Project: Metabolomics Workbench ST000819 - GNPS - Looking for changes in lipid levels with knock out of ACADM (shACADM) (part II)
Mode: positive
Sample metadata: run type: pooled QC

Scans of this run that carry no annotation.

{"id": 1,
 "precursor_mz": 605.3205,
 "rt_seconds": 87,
 "peaks": {"59.0630": 6, "207.0987": 2, "263.1604": 4, "264.1660": 4, "389.3048": 39, "413.1868": 2, "476.2297": 2, "588.3284": 14, "603.5052": 2, "605.3181": 100}}

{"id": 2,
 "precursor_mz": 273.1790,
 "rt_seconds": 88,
 "peaks": {"57.0733": 4, "59.0624": 6, "97.0683": 4, "143.0722": 5, "214.1254": 4, "214.1384": 9, "256.1479": 4, "256.2269": 34, "256.2656": 14, "273.1807": 100}}

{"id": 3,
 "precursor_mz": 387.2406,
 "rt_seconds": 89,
 "peaks": {"173.1281": 4, "215.1299": 4, "267.1623": 100, "268.1627": 3, "285.1732": 7, "327.0762": 7, "327.1832": 32, "327.2146": 6, "370.2039": 7, "370.3220": 8}}

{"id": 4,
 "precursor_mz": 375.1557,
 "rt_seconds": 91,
 "peaks": {"141.0681": 4, "142.0764": 26, "157.1011": 53, "173.0557": 56, "203.1450": 6, "225.0893": 28, "256.9651": 14, "283.1601": 3, "357.2716": 4, "375.1579": 100}}

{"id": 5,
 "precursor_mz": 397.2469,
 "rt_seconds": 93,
 "peaks": {"59.0640": 48, "119.0881": 11, "121.0611": 4, "133.0668": 14, "135.0797": 6, "159.1177": 5, "263.1223": 4, "293.2902": 7, "334.3114": 8, "397.2522": 100}}

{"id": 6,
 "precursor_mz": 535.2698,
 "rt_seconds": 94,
 "peaks": {"59.0638": 14, "104.1090": 1, "435.1707": 1, "452.2511": 1, "453.1862": 4, "476.2208": 2, "477.2093": 1, "518.3090": 1, "533.5534": 1, "535.2712": 100}}

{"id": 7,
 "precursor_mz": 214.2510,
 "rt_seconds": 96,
 "peaks": {"85.0439": 2, "113.0353": 10, "127.0852": 5, "155.0838": 11, "161.1326": 3, "172.1335": 4, "197.0699": 3, "197.0825": 4, "197.1253": 21, "214.2528": 100}}

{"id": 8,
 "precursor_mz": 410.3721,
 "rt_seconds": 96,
 "peaks": {"59.0634": 43, "132.1425": 4, "309.1671": 3, "347.2823": 5, "350.0654": 5, "375.3254": 3, "393.2931": 12, "393.3070": 3, "393.3229": 11, "410.3707": 100}}

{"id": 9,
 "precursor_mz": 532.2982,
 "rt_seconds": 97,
 "peaks": {"88.1129": 10, "131.0896": 2, "332.2993": 2, "389.2964": 6, "391.2843": 100, "403.2375": 1, "415.1956": 2, "473.2653": 2, "518.3232": 2, "532.3016": 100}}

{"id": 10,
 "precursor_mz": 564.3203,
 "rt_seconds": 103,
 "peaks": {"88.1134": 23, "119.0872": 2, "133.0672": 2, "229.0019": 2, "279.1235": 4, "413.1937": 8, "435.1678": 8, "477.2180": 4, "547.2678": 14, "564.3174": 100}}

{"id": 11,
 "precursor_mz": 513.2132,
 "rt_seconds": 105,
 "peaks": {"184.0714": 2, "185.0758": 1, "186.0768": 2, "250.9844": 11, "327.1937": 3, "328.2049": 2, "393.1779": 3, "457.1494": 100, "496.3988": 3, "513.2117": 50}}

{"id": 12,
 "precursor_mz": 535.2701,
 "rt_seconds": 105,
 "peaks": {"59.0635": 15, "119.0863": 2, "120.0891": 1, "229.0047": 1, "435.1725": 2, "475.1510": 1, "475.2987": 1, "477.2169": 1, "518.2606": 13, "535.2678": 100}}
